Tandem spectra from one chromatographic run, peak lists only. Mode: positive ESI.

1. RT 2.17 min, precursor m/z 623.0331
```
331.952  0.216
393.971  0.298
455.988  0.262
475.995  0.272
477.990  0.376
540.006  0.785
558.017  0.289
623.033  1.000
```

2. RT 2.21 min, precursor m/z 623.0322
```
393.970  0.332
413.978  0.201
415.975  0.178
455.988  0.177
475.995  0.270
477.987  0.372
540.007  0.777
558.021  0.322
623.032  1.000
```

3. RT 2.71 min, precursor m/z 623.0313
```
331.954  0.190
393.971  0.294
413.975  0.206
455.987  0.207
475.992  0.226
477.990  0.374
540.006  0.891
558.018  0.350
623.032  1.000
```

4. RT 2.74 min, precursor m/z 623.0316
```
331.953  0.169
393.970  0.344
413.976  0.218
455.987  0.231
475.992  0.246
477.990  0.415
540.005  0.853
558.016  0.277
623.031  1.000
```

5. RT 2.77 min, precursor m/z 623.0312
```
331.954  0.245
393.971  0.426
413.977  0.177
415.971  0.195
455.989  0.224
475.993  0.255
477.990  0.326
540.006  0.802
558.016  0.377
623.032  1.000
```

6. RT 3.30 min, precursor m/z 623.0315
```
331.954  0.162
393.972  0.293
413.976  0.182
455.987  0.230
475.993  0.270
477.989  0.278
540.006  0.819
558.013  0.246
623.032  1.000
```

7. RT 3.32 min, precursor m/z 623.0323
```
331.954  0.246
393.970  0.296
413.976  0.272
455.987  0.310
475.994  0.308
477.991  0.367
540.006  0.928
558.017  0.320
623.033  1.000
```

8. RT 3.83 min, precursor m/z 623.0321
```
331.955  0.177
393.970  0.200
413.976  0.156
415.971  0.149
455.988  0.145
475.993  0.254
477.989  0.359
540.006  0.709
558.017  0.307
623.032  1.000
```

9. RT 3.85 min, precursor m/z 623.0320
```
393.970  0.353
415.972  0.177
455.987  0.285
475.994  0.349
477.991  0.472
540.007  0.757
558.017  0.287
623.033  1.000
```

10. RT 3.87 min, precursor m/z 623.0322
```
331.953  0.174
393.970  0.264
413.976  0.211
455.987  0.192
475.993  0.233
477.989  0.412
540.006  0.787
558.016  0.304
623.032  1.000
```

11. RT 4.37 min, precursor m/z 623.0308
```
393.972  0.284
413.979  0.250
415.973  0.201
455.988  0.236
475.995  0.233
477.989  0.358
540.007  0.747
558.018  0.263
623.032  1.000
```

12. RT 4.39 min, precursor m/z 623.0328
```
393.970  0.380
415.973  0.196
455.987  0.203
475.993  0.288
477.989  0.408
540.006  0.751
558.016  0.241
623.033  1.000
```

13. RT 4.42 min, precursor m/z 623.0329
```
393.972  0.346
413.977  0.196
455.988  0.188
475.995  0.275
477.991  0.468
540.006  0.804
558.017  0.326
623.034  1.000
```

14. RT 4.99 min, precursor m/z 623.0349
```
331.953  0.215
393.971  0.306
413.977  0.245
415.973  0.199
475.995  0.327
477.988  0.417
540.005  0.818
558.017  0.350
623.032  1.000
```

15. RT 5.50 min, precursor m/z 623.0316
```
393.970  0.348
415.972  0.181
455.987  0.191
475.993  0.221
477.989  0.330
540.005  0.863
558.018  0.267
623.032  1.000
```

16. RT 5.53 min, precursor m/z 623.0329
```
393.972  0.276
455.988  0.199
475.993  0.227
477.989  0.311
540.007  0.649
558.017  0.271
623.032  1.000
```

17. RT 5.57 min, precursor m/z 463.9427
```
251.105  0.054
275.104  0.110
276.114  0.092
302.093  0.121
303.099  0.177
304.108  0.146
382.018  0.314
383.022  0.091
384.018  0.287
385.022  0.085
461.945  0.395
463.943  1.000
```

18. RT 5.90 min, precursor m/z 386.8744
```
257.095  0.809
290.075  0.645
305.063  0.236
319.077  0.194
332.085  1.000
```

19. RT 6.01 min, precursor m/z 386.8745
```
257.095  0.613
290.075  0.752
305.061  0.366
319.076  0.253
332.085  1.000
```

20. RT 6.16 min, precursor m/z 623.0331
```
331.953  0.228
351.960  0.208
393.971  0.309
455.987  0.330
475.995  0.265
477.990  0.418
540.006  1.000
558.019  0.310
623.033  0.918
```

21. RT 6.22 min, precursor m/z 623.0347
```
393.970  0.262
455.987  0.229
475.995  0.260
477.988  0.407
540.004  0.860
558.017  0.338
623.029  1.000
```

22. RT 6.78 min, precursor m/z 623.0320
```
393.971  0.309
413.978  0.211
455.986  0.262
475.992  0.306
477.990  0.296
540.007  0.832
558.015  0.261
623.033  1.000
```

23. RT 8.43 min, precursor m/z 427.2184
```
87.026  0.050
99.044  1.000
100.047  0.050
207.186  0.031
243.162  0.133
245.159  0.049
293.204  0.037
329.181  0.224
330.184  0.045
331.178  0.080
427.218  0.914
```

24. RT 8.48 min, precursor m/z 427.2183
```
87.026  0.050
95.086  0.038
99.044  1.000
100.048  0.043
191.179  0.055
192.087  0.032
243.162  0.152
245.160  0.044
329.181  0.188
331.179  0.052
427.218  0.681
```

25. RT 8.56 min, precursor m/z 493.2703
```
140.037  0.051
191.179  0.078
284.079  0.046
301.082  0.188
302.090  0.665
303.093  0.114
304.096  0.048
305.149  0.080
493.269  1.000
```

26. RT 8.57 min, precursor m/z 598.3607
```
112.088  0.050
191.179  0.164
211.107  0.569
212.110  0.065
389.144  0.080
598.360  1.000
```

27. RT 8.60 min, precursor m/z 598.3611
```
165.102  0.052
191.179  0.171
211.107  0.565
212.112  0.062
389.146  0.058
598.360  1.000
```

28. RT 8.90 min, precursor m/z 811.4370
```
191.179  1.000
192.183  0.129
388.212  0.036
406.222  0.282
407.226  0.066
```

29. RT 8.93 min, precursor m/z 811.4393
```
95.085  0.043
191.179  1.000
192.182  0.146
406.222  0.217
407.224  0.044
```

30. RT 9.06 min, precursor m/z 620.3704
```
191.180  0.787
229.133  0.424
275.139  0.811
393.971  0.393
428.181  0.473
475.993  0.293
477.987  0.421
540.006  0.934
558.015  0.321
620.368  1.000
```

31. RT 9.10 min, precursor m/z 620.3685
```
191.180  0.767
229.133  0.350
275.139  0.695
393.970  0.418
428.180  0.438
475.992  0.366
477.989  0.431
540.006  1.000
558.017  0.412
620.369  0.799
```

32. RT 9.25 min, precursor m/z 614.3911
```
70.065  0.055
112.086  0.052
181.133  0.164
191.179  0.159
227.139  0.537
228.142  0.079
229.129  0.047
614.391  1.000
```

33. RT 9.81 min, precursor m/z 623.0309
```
393.970  0.226
413.978  0.189
455.984  0.202
475.995  0.354
477.991  0.265
540.006  0.705
558.019  0.229
623.032  1.000
```

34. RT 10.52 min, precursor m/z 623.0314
```
331.954  0.201
393.971  0.267
455.988  0.203
475.995  0.257
477.988  0.287
540.006  0.733
558.018  0.214
623.031  1.000
```

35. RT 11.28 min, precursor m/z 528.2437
```
70.065  0.536
91.053  0.061
143.085  0.058
157.100  0.054
213.163  0.071
341.304  0.062
346.193  0.252
347.198  0.065
348.192  0.057
374.188  1.000
375.190  0.260
376.186  0.311
528.244  0.237
```

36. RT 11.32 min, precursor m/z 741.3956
```
189.015  0.141
191.179  0.054
379.188  1.000
380.192  0.225
381.194  0.037
385.199  0.032
```

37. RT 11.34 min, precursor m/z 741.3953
```
189.015  0.126
191.179  0.065
379.188  1.000
380.191  0.227
381.195  0.032
385.198  0.039
```

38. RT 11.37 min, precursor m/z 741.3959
```
189.015  0.141
191.179  0.071
379.187  1.000
380.191  0.223
381.195  0.036
385.198  0.038
```

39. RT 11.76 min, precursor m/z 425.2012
```
99.044  1.000
100.047  0.058
161.132  0.035
237.037  0.244
248.147  0.039
291.188  0.150
327.166  0.312
328.167  0.060
329.163  0.098
373.201  0.062
374.204  0.068
425.202  0.541
```

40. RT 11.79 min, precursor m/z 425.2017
```
99.044  1.000
100.047  0.043
237.036  0.221
248.146  0.044
291.188  0.139
327.165  0.250
328.170  0.062
329.162  0.101
373.201  0.064
374.203  0.039
425.202  0.470
```

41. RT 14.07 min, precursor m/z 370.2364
```
92.070  0.055
178.049  0.143
179.057  0.255
180.063  0.189
354.336  0.068
370.238  1.000
```

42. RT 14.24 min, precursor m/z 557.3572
```
95.085  0.112
109.100  0.046
121.100  0.052
135.116  0.053
152.033  0.039
191.179  0.201
206.081  0.162
208.097  0.070
220.096  0.149
222.112  0.092
365.170  1.000
366.174  0.222
367.184  0.046
557.359  0.107
```

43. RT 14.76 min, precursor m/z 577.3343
```
111.044  0.032
119.085  1.000
120.089  0.107
129.055  0.054
133.064  0.145
135.080  0.042
263.127  0.162
397.202  0.085
421.368  0.143
422.371  0.042
531.275  0.344
532.278  0.126
577.336  0.120
```

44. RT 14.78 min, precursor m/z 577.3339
```
119.085  1.000
120.088  0.094
129.054  0.042
133.064  0.140
135.080  0.032
263.127  0.165
397.201  0.073
421.369  0.080
531.275  0.297
532.279  0.107
577.335  0.096
```

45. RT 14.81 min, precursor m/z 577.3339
```
111.044  0.033
119.085  1.000
120.088  0.085
129.054  0.044
133.064  0.127
135.080  0.044
263.127  0.149
397.202  0.073
411.180  0.033
421.368  0.089
531.275  0.286
532.278  0.125
577.337  0.096
```

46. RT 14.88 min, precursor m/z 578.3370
```
111.043  0.033
119.085  1.000
120.088  0.091
129.054  0.041
133.064  0.130
135.081  0.040
263.128  0.118
397.202  0.095
421.367  0.074
531.275  0.281
532.278  0.112
576.331  0.083
576.405  0.079
```

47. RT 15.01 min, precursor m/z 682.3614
```
337.025  0.052
393.087  0.091
525.182  0.093
581.242  0.203
582.246  0.087
637.307  0.180
638.311  0.101
682.364  1.000
```

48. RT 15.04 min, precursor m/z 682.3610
```
337.025  0.054
393.087  0.095
525.180  0.111
581.241  0.199
582.246  0.076
637.305  0.161
638.310  0.096
682.362  1.000
```

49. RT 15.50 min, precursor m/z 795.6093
```
184.073  0.319
381.297  1.000
382.301  0.224
```

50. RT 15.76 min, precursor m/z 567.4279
```
267.267  0.052
341.305  0.114
387.275  0.318
387.777  0.110
388.275  0.130
388.776  0.067
433.246  0.050
564.435  0.065
565.281  1.000
567.427  0.090
```

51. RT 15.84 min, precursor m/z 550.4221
```
549.249  0.053
550.422  1.000
```

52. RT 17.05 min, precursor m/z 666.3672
```
147.116  0.071
215.142  0.074
223.051  0.289
244.997  0.053
271.205  0.131
279.114  0.239
335.176  0.061
377.091  0.051
433.153  0.236
434.155  0.052
453.123  0.147
509.185  0.240
510.188  0.062
565.248  0.046
621.311  1.000
622.314  0.319
623.317  0.070
666.368  0.968
```

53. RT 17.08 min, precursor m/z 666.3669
```
147.116  0.076
215.143  0.084
223.052  0.259
244.997  0.049
271.205  0.105
279.114  0.260
335.177  0.061
377.091  0.047
433.154  0.260
434.157  0.046
453.122  0.161
509.185  0.238
510.189  0.071
565.248  0.042
621.310  0.963
622.314  0.366
623.317  0.067
666.368  1.000
```

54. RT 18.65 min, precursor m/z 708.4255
```
115.087  0.046
299.026  0.041
486.228  1.000
487.231  0.283
488.234  0.068
518.254  0.277
519.257  0.117
651.206  0.113
652.210  0.039
653.206  0.046
667.238  0.311
668.240  0.116
669.233  0.152
670.233  0.052
676.400  0.255
677.403  0.114
678.410  0.048
708.427  0.660
```

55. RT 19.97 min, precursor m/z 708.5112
```
439.203  0.217
495.266  1.000
496.270  0.318
497.271  0.051
551.330  0.509
552.332  0.164
607.392  0.142
608.398  0.073
663.454  0.532
664.458  0.213
708.512  0.690
```

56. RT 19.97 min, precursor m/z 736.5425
```
72.081  0.069
74.096  1.000
75.099  0.066
736.543  0.330
```

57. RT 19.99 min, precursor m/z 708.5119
```
439.204  0.217
440.208  0.075
495.266  1.000
496.269  0.341
497.273  0.050
551.329  0.536
552.331  0.177
607.393  0.175
608.396  0.059
663.453  0.574
664.458  0.237
665.462  0.050
708.512  0.711
```

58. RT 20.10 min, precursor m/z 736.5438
```
72.081  0.070
74.096  1.000
75.100  0.052
184.073  0.037
736.543  0.303
```

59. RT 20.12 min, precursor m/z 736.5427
```
72.080  0.068
74.096  1.000
75.100  0.033
736.543  0.253
```

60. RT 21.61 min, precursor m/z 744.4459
```
126.022  0.063
163.111  0.055
184.073  0.631
185.076  0.057
288.126  0.120
306.137  0.073
368.111  0.124
682.473  0.072
744.446  1.000
```

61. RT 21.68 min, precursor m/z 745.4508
```
184.073  1.000
185.077  0.065
368.112  0.150
745.448  0.472
```

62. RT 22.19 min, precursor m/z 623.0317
```
331.955  0.190
393.970  0.314
455.989  0.301
475.993  0.326
477.991  0.367
540.007  0.793
558.018  0.269
623.033  1.000
```

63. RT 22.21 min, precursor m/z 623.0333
```
331.954  0.194
393.970  0.249
413.977  0.219
455.987  0.175
475.994  0.341
477.990  0.329
540.006  0.791
558.017  0.293
623.033  1.000
```

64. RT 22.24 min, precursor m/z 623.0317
```
331.953  0.166
393.971  0.265
413.978  0.180
415.971  0.211
455.987  0.257
475.996  0.299
477.989  0.359
540.005  0.733
558.018  0.376
623.032  1.000
```

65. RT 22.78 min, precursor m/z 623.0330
```
331.954  0.179
351.961  0.179
393.971  0.320
413.978  0.143
415.973  0.164
455.988  0.224
475.994  0.246
477.990  0.372
540.007  0.755
558.017  0.299
623.031  1.000
```

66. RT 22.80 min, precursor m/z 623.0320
```
351.959  0.146
393.971  0.425
413.977  0.147
415.974  0.160
455.987  0.259
475.995  0.288
477.991  0.435
540.006  0.750
558.018  0.309
623.033  1.000
```

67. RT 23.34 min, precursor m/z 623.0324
```
331.953  0.213
393.971  0.322
413.978  0.230
415.972  0.209
455.987  0.277
475.994  0.289
477.989  0.424
540.005  0.874
558.018  0.300
623.032  1.000
```

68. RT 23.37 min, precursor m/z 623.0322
```
331.953  0.194
393.970  0.271
413.979  0.202
415.972  0.172
455.987  0.238
475.994  0.258
477.990  0.380
540.007  0.879
558.017  0.288
623.033  1.000
```

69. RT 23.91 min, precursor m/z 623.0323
```
331.955  0.199
351.961  0.159
393.971  0.302
413.978  0.170
415.972  0.183
455.986  0.229
475.993  0.338
477.990  0.325
540.006  0.854
558.018  0.286
623.033  1.000
```

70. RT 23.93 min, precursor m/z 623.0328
```
289.943  0.136
331.955  0.147
351.962  0.167
393.971  0.291
413.978  0.177
415.972  0.175
455.990  0.239
475.994  0.275
477.989  0.365
540.005  0.726
558.017  0.294
623.032  1.000
```

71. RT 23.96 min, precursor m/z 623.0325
```
331.955  0.159
393.972  0.352
413.978  0.202
415.973  0.237
455.988  0.190
475.993  0.253
477.990  0.389
540.007  0.919
558.018  0.315
623.033  1.000
```

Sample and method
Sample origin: Spongia (sponge)
Sample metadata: method: C18 reversed phase, positive ESI, Bruker ImpactII Qq-TOF; material: frozen sponge tissue; setting: Solomon Islands; extract: dichloromethane-methanol (1:1)
Title: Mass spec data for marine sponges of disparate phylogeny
